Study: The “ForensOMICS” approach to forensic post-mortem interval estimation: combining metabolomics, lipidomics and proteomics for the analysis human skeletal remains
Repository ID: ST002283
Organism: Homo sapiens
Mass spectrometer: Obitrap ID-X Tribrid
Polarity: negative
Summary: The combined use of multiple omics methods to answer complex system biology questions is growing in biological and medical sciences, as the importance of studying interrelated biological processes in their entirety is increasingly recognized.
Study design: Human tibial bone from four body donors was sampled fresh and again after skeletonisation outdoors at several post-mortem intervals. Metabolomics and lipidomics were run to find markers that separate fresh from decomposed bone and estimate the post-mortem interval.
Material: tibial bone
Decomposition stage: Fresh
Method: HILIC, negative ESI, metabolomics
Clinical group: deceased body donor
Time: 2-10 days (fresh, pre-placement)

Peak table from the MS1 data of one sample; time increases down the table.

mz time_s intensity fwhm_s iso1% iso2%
995.767 454 1.1e5 15 49 -
1067.848 454 1.1e5 6 - -
836.594 454 9.2e4 5 - -
1181.933 454 9.2e4 8 76 48
851.658 454 7.6e4 13 - -
869.596 454 7.5e4 6 - -
1153.904 454 5.6e4 5 - -
1061.737 454 4.9e4 9 - -
1139.888 454 4.7e4 5 - -
792.606 454 4.3e4 6 - -
1034.710 454 4.2e4 5 - -
491.315 455 3.8e4 6 - -
819.595 455 6.5e4 6 70 -
871.549 456 1.8e5 6 - -
771.551 456 1.3e5 6 47 46
865.532 456 9.3e4 5 65 -
793.536 456 8.3e4 5 - -
939.535 456 7.7e4 5 - -
916.655 456 7.6e4 10 - -
869.534 456 6.2e4 5 64 -
1068.852 456 5.7e4 6 49 -
921.626 456 5.6e4 6 56 -
929.706 456 5.1e4 26 - -
841.576 456 4.9e4 6 - -
1001.506 456 4.6e4 4 - -
774.375 456 4.3e4 4 - -
770.541 456 4.0e4 5 - -
1065.834 456 3.8e4 4 - -
931.505 456 3.2e4 4 - -
933.520 457 6.0e4 5 - -
811.592 457 5.4e4 12 - -
463.326 457 4.5e4 47 - -
695.543 457 4.1e4 7 - -
690.390 457 4.0e4 42 - -
863.518 457 3.8e4 4 86 -
849.562 457 3.3e4 4 - -
757.562 457 7.0e4 9 41 -
810.577 457 6.3e4 6 - -
905.628 457 3.9e4 25 - -
411.268 457 3.9e4 15 - -
631.345 457 3.3e4 15 - -
1041.776 458 1.3e5 24 - -
822.651 458 1.2e5 22 - -
915.652 458 1.2e5 10 - -
798.572 458 1.2e5 9 66 27
716.521 458 9.0e4 5 41 -
766.536 458 6.4e4 5 - -
899.625 458 4.6e4 21 - -
1033.789 458 4.3e4 22 - -
844.412 458 3.2e4 9 - -
1033.538 458 3.2e4 4 - -
700.444 458 3.1e4 4 - -
1093.864 458 9.1e4 8 87 -
865.673 458 7.7e4 7 53 -
819.552 458 6.7e4 9 - -
959.535 458 6.7e4 6 - -
960.540 458 6.5e4 8 - -
773.376 458 6.3e4 13 - -
993.682 458 5.4e4 9 - -
769.537 458 5.1e4 5 - -
730.328 458 4.5e4 26 - -
875.577 458 4.3e4 5 - -
859.558 458 4.1e4 4 - -
1027.522 458 3.9e4 6 98 -
946.642 458 3.8e4 5 80 -
1017.756 458 3.8e4 4 - -
495.360 458 3.5e4 15 - -
888.542 458 3.5e4 5 - -
912.603 458 3.4e4 9 - -
1055.698 458 3.4e4 3 - -
755.351 458 3.3e4 12 - -
891.548 459 1.3e5 6 50 -
809.572 459 1.2e5 7 - -
807.630 460 1.5e5 8 55 -
797.569 460 1.5e5 6 - -
927.668 460 1.2e5 21 - -
966.559 460 8.9e4 6 42 -
820.557 460 7.8e4 6 - -
965.552 460 6.4e4 11 - -
605.334 460 3.9e4 11 - -
1006.682 460 3.9e4 4 - -
545.313 460 3.2e4 2 - -
846.569 460 3.2e4 4 - -
1042.780 460 8.9e4 21 - -
824.589 460 7.5e4 15 - -
872.668 460 4.3e4 6 - -
907.687 460 4.1e4 24 - -
959.672 460 3.8e4 10 - -
878.553 460 3.3e4 4 - -
1077.692 460 3.1e4 4 - -
759.575 461 1.6e5 8 62 -
833.574 461 1.5e5 6 56 -
566.513 461 1.3e5 5 29 -
838.609 461 1.3e5 6 - -
580.492 461 9.1e4 4 - -
792.572 461 7.0e4 5 - -
1060.727 461 5.5e4 10 - -
861.678 461 5.0e4 5 - -
865.585 461 5.0e4 9 - -
929.667 461 4.8e4 6 52 -
845.415 461 3.3e4 6 - -
900.627 461 3.3e4 8 - -
370.242 461 3.3e4 7 - -
1067.793 461 1.0e5 19 - -
837.643 461 6.5e4 5 41 -
452.311 461 4.9e4 46 - -
854.599 461 3.6e4 2 - -
901.637 462 9.2e4 6 62 -
942.669 462 6.3e4 9 - -
880.659 462 5.0e4 4 - -
913.635 462 4.2e4 3 - -
852.662 462 4.0e4 6 - -
952.704 462 3.8e4 7 - -
590.489 462 3.3e4 2 - -
959.716 462 1.6e5 25 - -
969.694 462 1.4e5 14 - -
648.486 462 1.3e5 6 - -
785.590 462 1.3e5 5 44 -
870.672 462 9.4e4 9 - -
863.659 462 8.9e4 9 84 -
583.467 462 6.7e4 3 - -
718.483 462 4.8e4 4 - -
931.643 462 3.6e4 5 - -
694.491 463 1.6e5 6 38 -
813.621 463 1.3e5 8 48 -
830.684 463 1.1e5 6 - -
452.921 463 1.0e5 38 - -
690.532 463 8.2e4 5 - -
885.664 463 6.9e4 19 - -
640.466 463 3.8e4 4 - -
650.865 463 3.8e4 6 - -
595.485 464 1.4e5 6 46 -
578.554 464 1.3e5 5 - -
712.466 464 1.3e5 4 59 -
626.534 464 1.2e5 6 39 -
616.428 464 1.1e5 6 41 86
941.666 464 9.7e4 11 - -
634.471 464 8.6e4 4 43 -
1068.796 464 8.2e4 13 42 -
579.547 464 5.4e4 4 - -
1043.781 464 4.0e4 23 - -
1079.710 464 4.0e4 13 - -
840.565 464 3.4e4 6 - -
586.502 464 1.2e5 3 - -
970.698 464 1.1e5 9 - -
583.565 464 7.9e4 5 - -
649.488 464 6.0e4 5 - -
587.516 464 5.7e4 4 - -
825.603 464 5.1e4 4 - -
504.863 464 4.6e4 13 - -
986.744 464 4.4e4 6 - -
734.524 464 3.9e4 4 - -
960.719 465 1.0e5 13 - -
886.669 465 5.3e4 16 - -
586.521 465 4.6e4 5 - -
845.598 465 1.2e5 5 57 35
772.591 465 9.8e4 5 - -
993.683 465 7.8e4 32 - -
1005.675 465 4.1e4 7 - -
823.544 465 3.5e4 5 - -
661.398 465 3.4e4 9 - -
890.678 466 8.2e4 6 - -
952.752 466 4.2e4 31 - -
633.341 466 3.9e4 10 - -
1017.680 466 4.4e4 5 - -
912.602 466 3.9e4 9 - -
832.450 466 3.7e4 7 - -
676.391 466 3.1e4 11 - -
961.732 467 1.2e5 11 66 -
849.605 467 1.2e5 10 - -
823.588 467 1.0e5 10 - -
695.544 467 9.9e4 6 - -
701.510 467 4.7e4 13 - -
1024.730 467 4.4e4 9 - -
840.573 467 4.0e4 5 - -
545.313 467 4.0e4 14 - -
844.413 467 3.8e4 10 - -
978.767 467 3.8e4 5 - -
755.351 467 3.7e4 11 - -
991.570 467 3.7e4 5 57 -
612.388 467 3.6e4 9 - -
561.303 467 3.4e4 7 - -
631.345 467 3.4e4 19 - -
915.690 468 1.4e5 21 64 -
889.674 468 1.4e5 6 - -
1051.798 468 1.3e5 21 - -
923.581 468 9.8e4 5 71 -
772.374 468 7.6e4 10 65 -
857.601 468 7.3e4 12 - -
985.550 468 4.5e4 4 - -
797.398 468 3.9e4 9 - -
790.403 468 3.7e4 14 - -
868.657 468 3.2e4 5 - -
446.904 468 1.7e5 39 - -
1025.782 468 1.4e5 17 81 26
1119.880 468 6.8e4 5 76 -
1044.699 468 5.0e4 18 - -
517.298 468 4.8e4 10 - -
972.662 468 4.8e4 8 77 -
891.690 468 4.5e4 16 - -
605.334 468 3.8e4 8 - -
739.535 468 3.7e4 13 - -
637.321 468 3.5e4 27 - -
421.279 468 3.4e4 9 - -
1003.748 468 3.3e4 8 - -
873.670 469 8.9e4 8 51 -
850.607 469 8.4e4 6 - -
742.537 469 7.0e4 8 54 -
917.564 469 5.0e4 6 66 -
949.657 469 4.1e4 8 - -
952.672 469 3.4e4 6 - -
919.599 469 3.4e4 7 - -
920.600 469 3.3e4 3 - -
625.514 469 1.5e5 5 47 -
722.501 469 1.3e5 5 47 -
861.606 469 1.3e5 6 40 -
811.592 469 1.0e5 6 57 -
767.566 469 8.0e4 7 50 -
792.571 469 7.9e4 7 - -
928.671 469 7.0e4 23 - -
789.546 469 5.8e4 5 46 -
877.550 469 5.2e4 8 - -
411.268 469 3.8e4 4 - -
791.562 469 3.8e4 9 - -
731.330 469 3.3e4 5 - -
762.561 470 1.3e5 5 - -
1052.801 470 8.9e4 23 50 -
777.547 470 5.2e4 5 - -
1100.687 470 5.1e4 17 - -
769.579 470 5.1e4 6 - -
708.613 470 4.2e4 7 - -
1053.708 470 3.9e4 5 - -
1035.684 470 3.4e4 5 - -
809.647 471 9.7e4 6 67 -
967.679 471 6.4e4 7 68 -
1077.691 471 5.4e4 8 63 -
794.583 471 4.1e4 7 - -
926.655 471 3.8e4 11 - -
815.563 472 6.0e4 3 45 -
906.708 472 5.1e4 24 - -
827.581 472 3.5e4 5 82 -
1104.708 472 3.1e4 14 - -
790.615 472 1.6e5 11 - -
607.456 472 1.5e5 4 56 -
817.578 472 8.9e4 6 - -
904.651 472 4.8e4 9 - -
882.632 472 3.8e4 12 - -
1002.732 472 3.5e4 7 - -
597.427 472 3.2e4 3 - -
893.630 473 5.3e4 6 - -
865.674 473 5.2e4 6 57 -
903.649 473 5.0e4 6 - -
404.289 473 3.7e4 13 - -
818.587 473 1.4e5 5 - -
862.676 473 8.9e4 6 49 -
865.532 473 5.4e4 4 - -
771.552 473 4.9e4 5 - -
1182.938 473 3.4e4 4 - -
799.605 473 3.4e4 6 - -
1062.709 473 3.2e4 4 - -
808.632 474 7.1e4 7 - -
788.577 474 7.1e4 4 - -
871.549 474 5.7e4 6 47 -
978.729 474 4.0e4 6 - -
861.677 474 3.9e4 6 - -
1099.684 475 7.1e4 16 - -
923.638 475 3.3e4 4 - -
1049.687 475 3.2e4 12 - -
604.456 476 1.3e5 6 39 -
1125.701 476 1.1e5 12 - -
356.279 476 1.1e5 4 33 -
1035.803 476 1.0e5 19 - -
905.705 476 8.3e4 22 - -
1047.682 476 6.0e4 8 - -
1041.690 476 5.4e4 7 - -
623.450 476 5.0e4 4 47 -
374.905 476 5.0e4 33 - -
1009.789 476 4.6e4 8 67 -
709.361 476 3.6e4 19 - -
1018.684 476 3.4e4 4 - -
1115.670 476 3.3e4 8 - -
841.640 476 1.4e5 6 58 -
531.440 476 4.5e4 4 - -
780.598 476 4.3e4 8 - -
825.606 477 3.5e4 10 58 -
832.564 477 6.6e4 6 - -
362.939 477 5.3e4 40 - -
867.653 477 5.1e4 20 - -
1015.696 478 7.7e4 23 - -
863.660 478 3.4e4 4 - -
1126.704 478 7.3e4 12 50 -
1124.726 478 4.8e4 4 - -
695.544 479 9.5e4 5 51 -
368.888 479 5.6e4 44 - -
999.738 479 4.5e4 7 - -
816.630 479 4.0e4 3 - -
412.121 479 3.7e4 27 - -
1063.723 479 3.6e4 13 - -
994.687 479 4.7e4 32 - -
833.569 479 4.2e4 8 - -
653.534 479 3.4e4 3 - -
909.662 480 1.7e5 27 - -
709.560 480 1.6e5 5 49 -
406.269 480 7.8e4 23 - -
977.760 480 7.6e4 15 - -
858.579 480 6.6e4 8 84 -
783.560 480 6.4e4 5 35 -
903.691 480 6.2e4 23 - -
471.382 480 4.6e4 6 - -
586.495 480 4.1e4 5 - -
491.316 480 3.7e4 7 - -
359.261 480 3.7e4 17 - -
1101.694 480 3.6e4 5 - -
951.708 481 6.6e4 15 75 -
607.456 481 5.0e4 4 - -
769.544 481 4.5e4 5 - -
864.625 482 1.7e5 23 - -
689.392 482 8.0e4 57 - -
623.534 482 5.7e4 4 53 -
809.611 482 5.4e4 5 - -
1036.807 482 5.3e4 23 - -
884.650 482 4.6e4 34 - -
1048.685 482 4.5e4 14 - -
904.693 482 4.0e4 10 - -
536.197 482 4.0e4 27 - -
611.381 482 3.3e4 11 - -
840.610 482 3.2e4 4 - -
652.511 482 1.1e5 6 34 -
1020.701 482 1.0e5 33 - -
519.388 482 7.9e4 79 - -
679.549 482 7.5e4 6 40 -
571.495 482 5.9e4 5 - -
817.615 482 5.7e4 7 - -
695.502 482 5.6e4 5 - -
1012.708 482 4.4e4 13 - -
791.562 482 4.2e4 5 - -
693.566 482 3.5e4 6 - -
803.562 483 1.4e5 6 - -
977.726 483 1.1e5 13 - -
769.581 483 8.8e4 6 - -
1103.704 483 4.7e4 24 - -
598.514 483 4.5e4 3 - -
802.626 484 1.7e5 6 - -
960.680 484 1.2e5 19 - -
591.461 484 7.9e4 5 - -
816.609 484 7.5e4 6 - -
750.541 484 7.3e4 5 71 -
879.615 484 7.2e4 17 75 -
837.664 484 6.2e4 7 - -
797.398 484 4.7e4 7 - -
1061.703 484 4.2e4 7 - -
687.430 484 4.2e4 17 - -
790.403 484 4.2e4 16 - -
690.390 484 3.9e4 21 - -
581.432 484 4.8e4 3 - -
829.579 485 1.2e5 7 - -
878.553 485 4.5e4 16 - -
926.655 485 3.5e4 7 - -
825.605 485 3.4e4 3 - -
836.662 486 1.7e5 7 - -
959.678 486 1.6e5 15 - -
985.748 486 1.2e5 7 48 -
700.526 486 7.7e4 5 - -
952.670 486 5.3e4 13 - -
683.311 486 3.7e4 10 - -
1087.703 486 3.6e4 10 - -
688.390 486 1.6e5 48 - -
1019.699 486 1.4e5 31 - -
933.661 486 1.3e5 33 89 -
440.887 486 1.1e5 36 - -
862.675 486 1.0e5 6 56 -
797.601 486 9.6e4 5 - -
648.368 486 9.4e4 27 - -
1042.720 486 8.9e4 11 - -
930.685 486 8.7e4 7 - -
1081.863 486 6.8e4 5 - -
941.668 486 6.4e4 6 - -
879.549 486 6.4e4 7 73 -
1002.693 486 6.3e4 41 - -
1195.949 486 5.1e4 4 90 -
1037.704 486 5.0e4 13 - -
491.400 486 4.5e4 9 - -
644.849 486 4.4e4 16 - -
920.599 486 4.3e4 13 - -
1017.684 486 4.2e4 9 71 -
897.664 486 3.8e4 13 - -
869.630 486 3.3e4 6 - -
421.279 486 3.3e4 14 - -
520.391 486 3.3e4 17 - -
910.665 487 1.3e5 27 - -
1008.697 487 5.8e4 6 - -
823.589 487 4.8e4 10 - -
495.360 487 4.1e4 22 - -
886.568 487 3.9e4 5 - -
877.551 487 5.8e4 26 - -
442.892 487 4.7e4 39 - -
906.632 487 4.7e4 16 - -
1034.793 487 4.1e4 10 - -
673.391 487 3.9e4 10 - -
861.679 487 3.6e4 6 - -
